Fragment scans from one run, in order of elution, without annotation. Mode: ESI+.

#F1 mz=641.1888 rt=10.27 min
peaks <- data.frame(moz = c(641.1857, 380.2518, 117.0947, 496.3287, 639.4282, 389.2554, 313.2061, 438.2881, 87.0496, 409.2676, 467.8186, 533.3474, 467.3109, 554.3732, 591.8883, 563.3768, 583.3876, 175.1373, 431.2799, 612.4243, 388.2455, 495.3244, 620.4075, 608.4061, 417.7638, 504.3339, 108.0891, 447.2953),
  i = c(100, 11, 9, 8, 7, 6, 6, 6, 6, 6, 5, 5, 5, 5, 5, 5, 4, 4, 4, 4, 4, 4, 4, 4, 4, 4, 4, 4))

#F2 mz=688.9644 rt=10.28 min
peaks <- data.frame(moz = c(688.9654, 117.0967, 686.4501, 233.1801, 438.2881, 439.2835, 453.7998, 409.2690, 505.3331, 447.2902, 175.1369, 373.2385, 133.0901, 313.2031, 417.2637, 468.3058, 678.4508, 87.0489, 620.4082, 446.2838, 627.4206, 637.4122, 562.3702, 453.2908, 612.4178, 641.4374, 388.2377, 555.3636),
  i = c(100, 16, 10, 9, 9, 9, 8, 8, 8, 8, 8, 8, 8, 7, 7, 7, 7, 7, 7, 7, 7, 7, 7, 7, 7, 7, 7, 6))

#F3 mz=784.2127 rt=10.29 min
peaks <- data.frame(moz = c(784.2102, 467.3109, 438.2911, 496.3319, 409.2699, 525.3519, 447.2931, 554.3738, 380.2490, 505.3350, 621.4174, 679.4594, 737.4998, 389.2526, 467.8123, 563.3766, 117.0952, 496.8328, 583.3961, 175.1363, 438.7906, 525.8552, 186.1273, 554.8762, 409.7724, 612.4165, 157.1253, 233.1771),
  i = c(100, 25, 21, 20, 18, 15, 15, 14, 13, 13, 12, 12, 12, 12, 11, 11, 11, 10, 10, 10, 10, 9, 8, 8, 8, 8, 8, 7))

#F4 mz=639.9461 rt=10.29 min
peaks <- data.frame(moz = c(637.4356, 637.1820, 87.0510, 621.4184, 505.3316, 447.2931, 636.9290, 117.0963, 525.3514, 496.3333, 496.8301, 380.2541, 620.4101, 175.1328, 453.2953, 467.3124, 591.3914, 446.2885, 438.2867, 533.8432, 504.8299, 547.3643, 463.2883, 637.9383, 467.8158, 533.3593, 438.7835, 405.2481),
  i = c(100, 57, 42, 41, 37, 36, 36, 35, 35, 34, 34, 33, 32, 31, 31, 30, 29, 29, 28, 27, 26, 25, 25, 25, 25, 25, 24, 24))

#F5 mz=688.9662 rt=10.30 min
peaks <- data.frame(moz = c(688.9643, 547.3659, 133.0891, 99.0865, 511.3342, 685.4667, 687.4619, 117.0956, 431.2760, 525.3572, 496.3333, 554.3724, 395.2531, 482.3195, 410.2582, 417.2655, 607.4023, 562.8748, 447.2973, 686.4527, 477.3055, 175.1391, 226.9541, 233.1790, 533.3536, 115.0818, 402.2634, 438.2885),
  i = c(100, 14, 14, 13, 13, 13, 13, 13, 12, 12, 11, 11, 10, 10, 9, 9, 9, 9, 9, 9, 9, 9, 8, 8, 8, 8, 8, 8))

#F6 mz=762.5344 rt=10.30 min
peaks <- data.frame(moz = c(563.3765, 117.0955, 496.3354, 409.2661, 99.0859, 438.2895, 186.1269, 758.7643, 342.2224, 389.2489, 380.2476, 87.0498, 467.3105, 233.1792, 115.0786, 679.4614, 157.1233, 467.8112, 621.4115, 759.0220, 505.3349, 622.4249, 175.1397, 331.2123, 526.3524, 583.3901, 737.4930, 747.2551),
  i = c(100, 89, 87, 69, 61, 58, 56, 56, 54, 54, 53, 53, 52, 51, 51, 50, 48, 47, 47, 46, 45, 43, 42, 40, 40, 38, 38, 37))

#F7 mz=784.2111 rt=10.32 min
peaks <- data.frame(moz = c(784.2108, 496.3318, 467.3113, 438.2898, 525.3541, 409.2704, 554.3741, 447.2951, 679.4631, 737.5031, 380.2481, 467.8127, 389.2529, 505.3360, 117.0957, 583.3962, 525.8566, 175.1369, 496.8346, 563.3785, 186.1274, 409.7713, 621.4199, 554.8761, 99.0852, 612.4137, 351.2273, 157.1270),
  i = c(100, 21, 19, 19, 16, 15, 14, 13, 13, 13, 12, 12, 11, 11, 11, 10, 10, 10, 10, 9, 9, 8, 8, 8, 8, 7, 7, 6))

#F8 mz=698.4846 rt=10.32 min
peaks <- data.frame(moz = c(117.0945, 175.1375, 554.8738, 447.2905, 496.3341, 418.2561, 233.1783, 431.2856, 621.4137, 563.3685, 505.3318, 695.4705, 87.0497, 115.0772, 679.4603, 157.1249, 467.3073, 511.3409, 380.2479, 409.2709, 291.2209, 417.2701, 606.4067, 460.3016, 389.2429, 680.4756, 461.2952, 665.4445),
  i = c(100, 57, 54, 49, 48, 44, 44, 43, 43, 41, 40, 40, 39, 39, 39, 39, 38, 38, 38, 37, 36, 36, 36, 35, 34, 34, 34, 34))

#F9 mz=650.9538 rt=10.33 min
peaks <- data.frame(moz = c(438.2936, 647.4290, 447.2982, 554.3757, 467.3158, 525.3560, 389.2525, 409.2660, 526.3440, 496.3341, 467.8045, 525.8535, 583.3983, 621.4190, 117.0959, 439.2867, 380.2472, 497.3300, 175.1358, 468.3056, 613.4139, 233.1801, 641.9429, 649.4112, 157.1265, 623.4105, 391.2356, 583.8890),
  i = c(100, 78, 72, 72, 72, 68, 63, 62, 60, 58, 49, 49, 48, 48, 48, 47, 47, 47, 41, 40, 36, 35, 34, 33, 33, 32, 32, 32))

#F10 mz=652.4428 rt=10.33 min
peaks <- data.frame(moz = c(652.4459, 438.2888, 467.3145, 409.2697, 496.3305, 554.3751, 525.3496, 583.3965, 380.2460, 449.2731, 613.4140, 389.2502, 496.8284, 497.3270, 525.8583, 612.4172, 623.3979, 649.4312, 409.7699, 583.9007, 467.8103, 410.2665, 447.2935, 621.4193, 526.3541, 313.2035, 584.3846, 175.1361),
  i = c(100, 19, 15, 15, 15, 14, 13, 12, 10, 9, 9, 9, 9, 8, 8, 8, 8, 8, 7, 7, 7, 6, 6, 6, 6, 6, 6, 6))

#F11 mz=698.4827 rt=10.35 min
peaks <- data.frame(moz = c(117.0957, 175.1358, 99.0842, 157.1267, 467.3124, 563.3719, 554.3722, 621.4162, 504.3274, 447.2903, 87.0490, 380.2498, 695.4734, 679.4578, 186.1279, 496.3271, 505.3236, 108.0894, 518.3463, 373.2340, 438.2913, 115.0810, 460.8064, 409.2663, 583.9011, 526.3438, 389.2450, 215.1451),
  i = c(100, 98, 90, 87, 80, 72, 68, 66, 60, 60, 59, 58, 56, 55, 54, 54, 54, 53, 52, 52, 51, 49, 48, 48, 47, 46, 45, 44))

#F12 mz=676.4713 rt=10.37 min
peaks <- data.frame(moz = c(673.7137, 673.9562, 674.2095, 117.0964, 673.4615, 674.4553, 175.1384, 674.7081, 554.3707, 525.3549, 583.3951, 583.9099, 663.1960, 525.8516, 431.2850, 674.9563, 505.3345, 389.2573, 233.1786, 563.3712, 447.2989, 424.2774, 115.0804, 409.2598, 612.4086, 641.4360, 439.2862, 388.2497),
  i = c(100, 97, 78, 69, 68, 47, 45, 38, 37, 36, 31, 29, 29, 27, 27, 27, 25, 23, 23, 22, 21, 21, 20, 20, 19, 18, 18, 17))

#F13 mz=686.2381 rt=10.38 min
peaks <- data.frame(moz = c(117.0960, 467.3119, 175.1392, 447.2930, 233.1781, 525.3530, 381.2461, 598.4011, 424.2749, 518.3478, 409.2685, 431.2819, 439.2872, 496.3326, 554.3759, 684.7282, 547.3641, 548.3600, 684.4650, 505.3387, 679.4575, 540.8582, 540.3569, 569.3787, 419.2690, 634.4338, 395.2606, 115.0805),
  i = c(100, 73, 70, 70, 57, 56, 55, 51, 51, 47, 47, 47, 47, 46, 44, 44, 43, 41, 40, 40, 39, 38, 37, 37, 37, 36, 35, 34))

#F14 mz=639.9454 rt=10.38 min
peaks <- data.frame(moz = c(637.4312, 637.1867, 621.4255, 117.0965, 636.9318, 417.2716, 554.3732, 496.3298, 563.3781, 504.3321, 439.3017, 467.8191, 533.3494, 389.2502, 431.2799, 637.9387, 467.3113, 583.8917, 359.2134, 87.0500, 453.2905, 549.3590, 612.4110, 175.1361, 447.2918, 354.0860, 637.6846, 233.1776),
  i = c(100, 79, 74, 67, 62, 60, 57, 57, 57, 56, 53, 52, 51, 49, 46, 46, 45, 44, 42, 41, 41, 41, 41, 40, 40, 39, 39, 38))

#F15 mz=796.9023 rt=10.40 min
peaks <- data.frame(moz = c(117.0954, 175.1361, 438.2918, 157.1255, 99.0862, 489.3286, 460.3044, 233.1780, 621.4143, 491.3237, 467.3069, 409.2704, 496.8317, 737.5037, 402.2590, 433.2807, 447.2949, 496.3257, 115.0801, 157.1083, 554.8758, 679.4674, 793.5129, 467.8107, 505.3290, 665.4449, 351.2300, 431.2816),
  i = c(100, 68, 63, 53, 51, 48, 45, 45, 43, 43, 42, 42, 38, 37, 37, 37, 36, 36, 35, 34, 33, 32, 31, 31, 29, 29, 28, 28))

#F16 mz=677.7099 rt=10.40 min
peaks <- data.frame(moz = c(677.7113, 117.0944, 675.4518, 438.2921, 467.3132, 525.3483, 674.2000, 675.9418, 447.2936, 157.1242, 175.1338, 389.2499, 554.3729, 674.7023, 505.3348, 115.0806, 674.4684, 673.9562, 99.0872, 496.3343, 612.4163, 409.2691, 453.2947, 371.2432, 533.3533, 186.1277, 454.2984, 583.3972),
  i = c(100, 19, 17, 13, 12, 12, 12, 11, 10, 9, 9, 9, 9, 8, 8, 8, 8, 7, 7, 7, 7, 7, 7, 7, 7, 6, 6, 6))

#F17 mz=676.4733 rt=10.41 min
peaks <- data.frame(moz = c(673.9644, 674.2118, 673.4590, 674.4549, 496.3353, 673.7117, 438.2912, 117.0948, 525.3490, 409.2706, 175.1368, 467.3117, 496.8330, 424.2737, 525.8575, 108.0908, 380.2484, 115.0814, 612.4129, 467.8061, 641.4388, 621.4108, 438.7919, 233.1742, 583.3900, 409.7679, 389.2538, 482.8177),
  i = c(100, 63, 61, 47, 43, 42, 41, 40, 39, 36, 33, 29, 29, 28, 27, 25, 25, 24, 24, 22, 22, 22, 22, 22, 22, 22, 21, 21))

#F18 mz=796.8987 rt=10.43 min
peaks <- data.frame(moz = c(117.0948, 460.3006, 175.1359, 496.3304, 438.2876, 389.2517, 402.2592, 233.1772, 547.3706, 489.3165, 505.3342, 99.0851, 467.3119, 679.4621, 563.3762, 215.1515, 525.3514, 518.3453, 433.2767, 186.1282, 157.1259, 554.3731, 115.0797, 409.2642, 373.2408, 87.0489, 583.3863, 621.4152),
  i = c(100, 87, 84, 81, 79, 73, 68, 62, 62, 61, 60, 59, 58, 58, 58, 57, 56, 56, 56, 52, 51, 51, 48, 46, 45, 44, 42, 42))

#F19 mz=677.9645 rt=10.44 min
peaks <- data.frame(moz = c(677.9612, 175.1371, 496.3359, 675.4554, 447.3008, 460.3021, 117.0957, 467.3155, 525.8544, 438.2911, 621.4210, 453.2955, 409.7656, 99.0852, 431.2830, 562.3675, 554.3663, 525.3515, 133.0895, 461.2910, 186.1277, 598.3965, 667.4317, 475.3078, 518.3455, 583.3921, 467.8077, 612.9120),
  i = c(100, 16, 13, 13, 13, 12, 12, 11, 11, 10, 10, 10, 10, 10, 9, 9, 9, 8, 8, 8, 8, 8, 8, 8, 7, 7, 7, 7))

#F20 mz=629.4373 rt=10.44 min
peaks <- data.frame(moz = c(629.4321, 117.0961, 175.1369, 438.2918, 409.2697, 158.9687, 525.3536, 355.0704, 291.2212, 621.4227, 233.1805, 447.2974, 389.2523, 511.3400, 380.2452, 362.8601),
  i = c(100, 23, 14, 8, 8, 7, 7, 7, 6, 6, 6, 6, 6, 5, 5, 4))

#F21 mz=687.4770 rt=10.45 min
peaks <- data.frame(moz = c(496.3315, 467.3138, 175.1363, 117.0946, 133.0892, 583.3946, 467.8110, 99.0853, 447.2882, 525.8528, 525.3493, 409.2662, 598.9022, 157.1275, 554.8713, 584.3947, 431.2811, 554.3756, 679.4549, 482.3137, 562.3735, 512.3278, 684.4592, 291.2200, 468.3013, 605.4075, 389.2494, 665.4544),
  i = c(100, 99, 95, 76, 73, 69, 65, 63, 60, 59, 59, 58, 57, 57, 54, 52, 52, 51, 51, 50, 49, 48, 48, 48, 48, 45, 45, 44))

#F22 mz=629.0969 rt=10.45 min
peaks <- data.frame(moz = c(629.0937, 226.9551, 117.0961, 175.1348, 233.1757, 505.3473, 313.2014, 447.2941, 215.1490, 389.2499, 331.2099, 511.3347, 186.1264, 371.2444, 380.2547, 240.9226, 410.2701, 409.2694),
  i = c(100, 6, 6, 5, 4, 4, 4, 4, 3, 3, 3, 3, 3, 3, 3, 3, 2, 2))

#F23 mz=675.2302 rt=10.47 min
peaks <- data.frame(moz = c(673.7092, 467.3101, 496.3304, 117.0943, 554.3747, 99.0859, 409.2704, 496.8349, 438.2928, 673.4565, 511.3351, 447.2917, 380.2450, 157.1276, 525.8521, 504.3304, 389.2523, 525.3558, 641.9386, 583.8961, 533.3500, 438.7914, 108.0908, 409.7750, 505.3374, 186.1273, 583.3924, 175.1375),
  i = c(100, 77, 74, 62, 61, 56, 55, 54, 54, 53, 50, 46, 46, 45, 45, 44, 43, 43, 41, 41, 41, 39, 38, 38, 38, 37, 37, 35))

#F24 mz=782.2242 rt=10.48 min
peaks <- data.frame(moz = c(438.2895, 496.3303, 467.3124, 117.0957, 447.2953, 737.5018, 525.3528, 679.4604, 505.3354, 409.2683, 175.1362, 554.3758, 563.3773, 621.4180, 389.2539, 380.2493, 612.4182, 467.8131, 583.3926, 554.8747, 496.8310, 525.8535, 157.1263, 438.7937, 99.0852, 233.1780, 738.5067, 186.1278),
  i = c(100, 91, 88, 77, 74, 72, 72, 67, 63, 61, 60, 59, 57, 48, 47, 46, 45, 42, 41, 40, 39, 38, 37, 36, 35, 35, 33, 33))

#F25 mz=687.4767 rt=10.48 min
peaks <- data.frame(moz = c(117.0958, 460.3072, 175.1369, 496.3297, 389.2523, 233.1765, 512.3288, 540.3638, 115.0795, 653.4136, 584.3923, 467.3126, 525.3527, 467.8136, 554.3761, 447.2859, 583.8969, 409.2690, 563.3733, 453.2963, 554.8766, 496.8304, 525.8487, 598.4006, 612.4126, 409.7663, 186.1292, 454.2933),
  i = c(100, 92, 86, 77, 70, 69, 66, 66, 62, 62, 61, 57, 56, 55, 53, 49, 48, 46, 45, 44, 44, 43, 42, 42, 41, 40, 40, 40))

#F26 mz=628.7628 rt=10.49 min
peaks <- data.frame(moz = c(628.7619, 117.0959, 621.4221, 115.0801, 409.2702, 505.3313, 175.1397, 447.3015, 371.2432, 438.2828, 226.9534, 467.3097, 496.3282, 218.9238, 81.0387, 313.2037, 380.2514, 389.2435, 540.8593, 429.2931, 626.4317),
  i = c(100, 12, 7, 6, 5, 5, 5, 5, 5, 5, 4, 4, 4, 4, 4, 4, 3, 3, 3, 3, 3))

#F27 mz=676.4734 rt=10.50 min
peaks <- data.frame(moz = c(117.0957, 496.3299, 673.9617, 409.2685, 554.3759, 673.7062, 621.4148, 438.7924, 438.2877, 467.3129, 482.3162, 431.2770, 583.3930, 525.3440, 380.2531, 99.0854, 447.2914, 547.3714, 612.4172, 389.2533, 673.4571, 157.1262, 475.8089, 432.2763, 563.3821, 453.2954, 460.3007, 115.0810),
  i = c(100, 76, 58, 54, 54, 53, 52, 51, 51, 50, 41, 40, 40, 39, 36, 34, 34, 34, 34, 34, 33, 33, 31, 29, 29, 29, 29, 28))

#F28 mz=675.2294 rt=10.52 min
peaks <- data.frame(moz = c(673.7178, 583.3904, 496.3316, 447.2935, 467.3111, 409.2746, 438.2854, 612.4098, 554.8752, 525.3539, 380.2470, 453.2897, 233.1785, 563.3735, 186.1291, 461.2918, 117.0949, 519.3341, 489.3257, 673.4502, 431.2758, 505.3367, 533.3536, 554.3708, 526.3560, 555.3751, 497.3257, 175.1352),
  i = c(100, 75, 73, 69, 68, 66, 61, 60, 58, 53, 52, 51, 51, 50, 48, 48, 46, 45, 45, 44, 41, 41, 40, 40, 40, 40, 39, 39))

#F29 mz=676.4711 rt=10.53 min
peaks <- data.frame(moz = c(117.0967, 175.1373, 525.3517, 467.3099, 496.3279, 409.2691, 438.2897, 389.2533, 380.2493, 157.1266, 554.3698, 505.3371, 525.8510, 496.8316, 351.2269, 447.2927, 115.0783, 673.9612, 432.2752, 673.7115, 489.3205, 563.3805, 87.0509, 621.4180, 438.7948, 673.4598, 583.3926, 583.8984),
  i = c(100, 93, 90, 79, 74, 70, 69, 66, 65, 65, 55, 55, 54, 52, 51, 47, 47, 47, 46, 46, 45, 44, 42, 42, 40, 40, 40, 40))

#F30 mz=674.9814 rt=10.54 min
peaks <- data.frame(moz = c(117.0964, 467.3149, 447.2978, 554.8715, 431.2805, 157.1244, 583.3911, 673.4556, 466.3018, 389.2523, 496.3303, 554.3732, 438.2906, 621.4163, 175.1380, 409.2680, 424.2773, 233.1803, 467.8153, 525.8569, 605.3986, 525.3554, 380.2461, 519.3414, 641.4297, 439.2905, 460.2968, 424.7755),
  i = c(100, 81, 76, 71, 66, 59, 59, 59, 52, 51, 48, 47, 47, 46, 46, 45, 45, 44, 43, 41, 41, 41, 40, 39, 38, 38, 38, 37))

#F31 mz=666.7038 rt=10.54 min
peaks <- data.frame(moz = c(666.7021, 663.1986, 663.4551, 226.9553, 117.0969, 584.3892, 496.3295, 663.7054, 511.3390, 664.4481, 438.2895, 87.0488, 90.9828, 663.9554, 433.2816, 402.2581, 115.0798, 555.8650, 525.8553, 380.2445, 108.0923, 438.7982, 447.3002, 158.9677, 380.7450, 419.2609, 215.1481, 137.1097),
  i = c(100, 19, 16, 13, 12, 10, 9, 8, 8, 8, 8, 8, 7, 7, 7, 6, 6, 6, 6, 6, 6, 6, 5, 5, 5, 5, 5, 5))

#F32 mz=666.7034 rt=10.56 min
peaks <- data.frame(moz = c(666.7041, 663.2075, 663.4498, 438.2920, 409.2679, 555.3580, 526.3381, 117.0955, 663.7007, 87.0490, 467.3099, 380.2495, 584.3878, 511.3354, 186.1276, 371.2419, 419.2651, 651.4299, 496.3297, 662.9549, 89.0640, 497.3263, 533.3518, 505.3390, 664.2136, 468.3035, 115.0798, 525.3544),
  i = c(100, 25, 22, 12, 12, 10, 10, 10, 9, 8, 8, 8, 8, 8, 7, 7, 7, 7, 7, 7, 7, 7, 7, 6, 6, 6, 6, 6))

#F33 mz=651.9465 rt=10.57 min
peaks <- data.frame(moz = c(651.9467, 648.4448, 648.7793, 117.0965, 496.3278, 438.2904, 447.2945, 525.3536, 467.3062, 175.1371, 612.4138, 583.3892, 496.8362, 649.1157, 389.2455, 554.3754, 554.8770, 525.8528, 563.3863, 583.8920, 555.3764, 641.4327, 621.4227, 380.2491, 467.8166, 613.4270, 648.1042, 526.3532),
  i = c(100, 45, 23, 14, 13, 12, 11, 11, 10, 10, 9, 9, 9, 9, 9, 9, 8, 8, 8, 7, 6, 6, 6, 6, 6, 6, 5, 5))

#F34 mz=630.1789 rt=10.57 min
peaks <- data.frame(moz = c(630.1771, 628.0826, 628.4097, 226.9540, 518.3459, 158.9694, 438.2882, 409.2713, 87.0500, 313.2006, 511.3427, 467.3131, 505.3395, 380.2493, 389.2477, 554.8736, 563.3829, 438.7928, 351.2187, 299.0629, 175.1342, 525.8479, 621.4216, 482.3157, 627.4281, 218.9216, 322.8756),
  i = c(100, 34, 30, 21, 12, 11, 11, 10, 10, 8, 8, 8, 7, 7, 7, 7, 6, 6, 6, 6, 5, 5, 5, 5, 5, 5, 5))

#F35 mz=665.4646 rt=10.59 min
peaks <- data.frame(moz = c(662.9542, 662.7076, 662.4524, 663.2073, 663.4551, 662.7900, 554.3720, 663.1161, 226.9574, 117.0954, 158.9698, 409.2737, 496.3345, 525.3502, 475.3179, 233.1768, 663.9504, 497.3273, 99.0860, 467.8107, 663.6969, 447.2985, 511.3391, 431.2810, 583.4037, 255.1630, 525.8521, 433.2808),
  i = c(100, 92, 61, 60, 57, 42, 32, 31, 30, 26, 24, 24, 21, 21, 20, 20, 19, 18, 18, 18, 18, 17, 17, 16, 16, 15, 15, 15))

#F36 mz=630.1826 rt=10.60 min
peaks <- data.frame(moz = c(630.1795, 628.0719, 628.4152, 409.2678, 226.9566, 438.2862, 460.3076, 87.0495, 158.9671, 496.3320, 621.4156, 467.3115, 569.3837, 583.4008, 313.2018, 487.3286, 380.8278, 395.2542, 218.9270, 447.2918, 554.3737, 505.3314),
  i = c(100, 49, 23, 16, 15, 10, 10, 10, 9, 9, 9, 9, 8, 7, 6, 5, 5, 5, 5, 5, 5, 5))

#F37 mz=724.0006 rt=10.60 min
peaks <- data.frame(moz = c(721.7413, 720.9922, 721.2410, 721.4858, 721.9850, 186.1274, 720.7438, 526.3443, 216.9283, 175.1378, 722.2261, 540.8560, 540.3582, 555.3640, 722.4831, 547.3745, 417.2621, 504.3331, 723.9976, 233.1770, 117.0943, 497.3251, 614.4032, 439.2878, 157.1259, 593.3845, 99.0846, 226.9505),
  i = c(100, 92, 76, 70, 62, 61, 51, 50, 50, 48, 47, 44, 43, 41, 39, 39, 38, 38, 37, 35, 35, 35, 34, 33, 32, 32, 31, 31))

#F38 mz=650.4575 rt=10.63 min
peaks <- data.frame(moz = c(648.4436, 648.1108, 648.7805, 647.4332, 496.3361, 467.3092, 646.9319, 447.2964, 554.3707, 525.3536, 117.0955, 647.7817, 496.8448, 648.3635, 380.2499, 409.2686, 226.9538, 621.4219, 545.3734, 612.9161, 583.3989, 438.2942, 554.8721, 389.2493, 612.4173),
  i = c(100, 91, 46, 22, 8, 7, 6, 6, 6, 6, 6, 6, 5, 5, 5, 5, 4, 4, 4, 4, 4, 4, 4, 4, 4))

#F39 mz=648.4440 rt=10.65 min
peaks <- data.frame(moz = c(648.4427, 117.0950, 175.1362, 409.2690, 380.2498, 496.3319, 186.1267, 646.4297, 525.8560, 467.3109, 467.8142, 389.2571, 447.2995, 438.2941, 505.3363, 525.3557, 646.9355, 554.3731, 438.7956, 409.7656, 641.4370, 496.8341, 612.4179, 216.9259, 621.4178),
  i = c(100, 12, 10, 9, 9, 9, 8, 8, 7, 7, 7, 7, 6, 6, 6, 5, 5, 5, 5, 4, 4, 4, 4, 3, 3))

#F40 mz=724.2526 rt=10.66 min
peaks <- data.frame(moz = c(117.0962, 721.7439, 721.2426, 721.4727, 175.1365, 724.2532, 722.4944, 87.0499, 720.9890, 99.0854, 468.2984, 157.1239, 721.9901, 533.3481, 710.2468, 453.8018, 496.3318, 556.3706, 612.4130, 563.3800, 226.9555, 679.4611, 389.2468, 722.2408, 391.2338, 115.0793, 526.3469, 431.2702),
  i = c(100, 67, 65, 64, 57, 52, 51, 49, 49, 44, 42, 41, 41, 38, 38, 36, 36, 36, 35, 32, 31, 30, 30, 30, 29, 29, 29, 28))

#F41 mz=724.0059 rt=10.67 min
peaks <- data.frame(moz = c(117.0942, 87.0491, 721.4956, 157.1253, 175.1353, 99.0864, 496.3262, 720.9910, 447.2933, 612.4140, 721.1583, 497.3300, 380.2462, 721.2531, 108.0912, 438.2896, 606.4008, 548.3616, 721.9924, 446.2979, 555.3640, 678.4532, 621.4113, 158.9657, 670.4642, 710.7396, 720.7537, 679.4557),
  i = c(100, 93, 79, 75, 67, 62, 61, 61, 59, 58, 50, 49, 48, 47, 45, 45, 45, 43, 43, 42, 41, 41, 40, 39, 38, 38, 37, 37))

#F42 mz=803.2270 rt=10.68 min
peaks <- data.frame(moz = c(803.2240, 783.8776, 783.5411, 525.3548, 784.2088, 496.3315, 467.3130, 438.2922, 409.2674, 447.2996, 175.1368, 233.1785, 505.3367, 380.2475, 467.8133, 679.4598, 784.5472, 496.8341, 389.2508, 554.8684, 186.1264, 99.0849, 583.8983, 737.5074, 157.1255, 525.8502, 117.0966, 621.4182),
  i = c(100, 30, 21, 18, 18, 18, 18, 15, 13, 13, 13, 12, 12, 11, 11, 11, 10, 10, 9, 9, 9, 8, 8, 8, 8, 7, 7, 7))

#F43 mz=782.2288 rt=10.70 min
peaks <- data.frame(moz = c(438.2904, 117.0963, 467.3130, 447.2956, 621.4202, 409.2698, 525.3530, 175.1362, 496.3319, 554.3728, 563.3807, 737.5041, 679.4644, 389.2540, 583.3960, 380.2493, 525.8546, 505.3300, 157.1266, 467.8124, 409.7728, 351.2263, 496.8315, 99.0861, 186.1272, 438.7902, 115.0798, 612.4185),
  i = c(100, 86, 81, 80, 79, 78, 76, 72, 72, 68, 68, 65, 61, 58, 53, 47, 45, 45, 43, 43, 40, 39, 37, 36, 36, 35, 34, 31))

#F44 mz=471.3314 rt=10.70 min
peaks <- data.frame(moz = c(471.3308, 469.3857),
  i = c(100, 5))

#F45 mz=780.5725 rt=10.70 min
peaks <- data.frame(moz = c(496.3330, 467.3099, 438.2935, 117.0961, 554.3752, 175.1373, 737.5027, 525.3530, 409.2674, 679.4596, 447.2941, 583.3947, 621.4205, 389.2523, 186.1283, 467.8174, 380.2518, 409.7722, 563.3734, 554.8760, 157.1084, 438.7941, 505.3392, 99.0854, 313.2022, 371.2433, 583.8986, 233.1768),
  i = c(100, 88, 77, 74, 66, 65, 60, 60, 59, 59, 53, 50, 48, 47, 45, 43, 40, 39, 38, 38, 35, 35, 32, 31, 30, 29, 29, 28))

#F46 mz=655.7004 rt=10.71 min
peaks <- data.frame(moz = c(655.6981, 652.2041, 652.4460, 652.6978, 438.2908, 216.9260, 563.3738, 117.0955, 233.1803, 467.3076, 651.9469, 653.4494, 562.3719, 175.1353, 446.2911, 562.8752, 344.2260, 115.0784, 463.2965, 380.2466, 504.3564, 653.4916, 244.1689, 468.3058, 621.4257, 466.3019, 157.1268, 533.8477),
  i = c(100, 38, 28, 27, 14, 12, 11, 9, 9, 9, 9, 9, 8, 8, 7, 7, 7, 7, 7, 6, 6, 6, 6, 6, 6, 6, 6, 6))

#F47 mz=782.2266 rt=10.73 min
peaks <- data.frame(moz = c(496.3327, 117.0953, 447.2930, 679.4619, 438.2922, 467.3098, 554.3747, 737.5036, 409.2690, 380.2489, 525.8600, 467.8149, 563.3831, 525.3547, 505.3335, 215.1503, 621.4175, 389.2521, 233.1794, 612.4152, 157.1253, 175.1370, 438.7922, 738.5052, 554.8724, 496.8350, 583.3943, 99.0848),
  i = c(100, 88, 73, 71, 69, 69, 65, 64, 60, 54, 54, 50, 49, 49, 48, 45, 45, 44, 44, 39, 39, 39, 38, 38, 37, 36, 34, 31))

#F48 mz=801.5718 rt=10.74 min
peaks <- data.frame(moz = c(467.3107, 438.2924, 679.4592, 737.5051, 554.3754, 525.3528, 447.2933, 409.2708, 117.0955, 380.2470, 496.3343, 496.8344, 798.5482, 621.4137, 783.5392, 795.5436, 175.1369, 784.2120, 505.3370, 783.8726, 186.1293, 389.2544, 157.1260, 313.1981, 233.1782, 409.7714, 467.8049, 798.8882),
  i = c(100, 96, 86, 86, 81, 77, 75, 74, 70, 63, 62, 61, 59, 57, 57, 56, 56, 54, 54, 52, 52, 51, 49, 42, 40, 39, 38, 37))

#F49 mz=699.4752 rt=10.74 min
peaks <- data.frame(moz = c(699.4739, 696.8106, 697.1363, 697.4745, 226.9575, 467.3106, 175.1359, 447.2939, 87.0502, 563.3681, 117.0957, 389.2545, 679.4599, 371.2438, 496.3320, 525.3536, 612.4106, 583.3985, 583.8998, 233.1784, 446.2894, 562.3698, 438.7952, 554.3735, 157.1272, 504.3344, 621.4199, 681.4636),
  i = c(100, 38, 33, 32, 29, 19, 19, 18, 18, 18, 16, 15, 15, 15, 14, 14, 14, 13, 13, 13, 13, 13, 13, 13, 12, 12, 11, 11))

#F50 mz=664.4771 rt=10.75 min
peaks <- data.frame(moz = c(662.7060, 662.4588, 662.9587, 117.0949, 496.3312, 467.3153, 226.9530, 526.3425, 525.3553, 389.2538, 438.2843, 662.7809, 409.2668, 439.2867, 468.3022, 505.3288, 447.2905, 87.0507, 482.3146, 402.2643, 467.8111, 576.3865, 410.2641, 431.2797, 554.8777, 460.3022, 554.3730, 555.3600),
  i = c(100, 55, 45, 43, 42, 37, 36, 35, 35, 34, 34, 34, 33, 33, 32, 32, 31, 29, 29, 28, 28, 28, 27, 26, 25, 25, 25, 24))

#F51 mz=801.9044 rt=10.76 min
peaks <- data.frame(moz = c(496.3362, 438.2920, 117.0965, 175.1375, 467.3106, 525.3526, 447.2945, 409.2681, 621.4208, 679.4604, 795.5495, 554.3737, 186.1267, 380.2488, 505.3366, 467.8127, 737.5040, 783.8731, 583.3942, 525.8519, 99.0856, 798.5511, 157.1081, 563.3788, 783.5417, 389.2535, 798.8914, 233.1781),
  i = c(100, 64, 62, 61, 59, 59, 55, 53, 52, 50, 50, 49, 40, 40, 39, 38, 38, 36, 35, 34, 32, 31, 30, 30, 29, 29, 28, 26))

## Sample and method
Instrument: impact
Run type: pooled QC
Method: LC-MS C18 positive ESI, maXis Impact
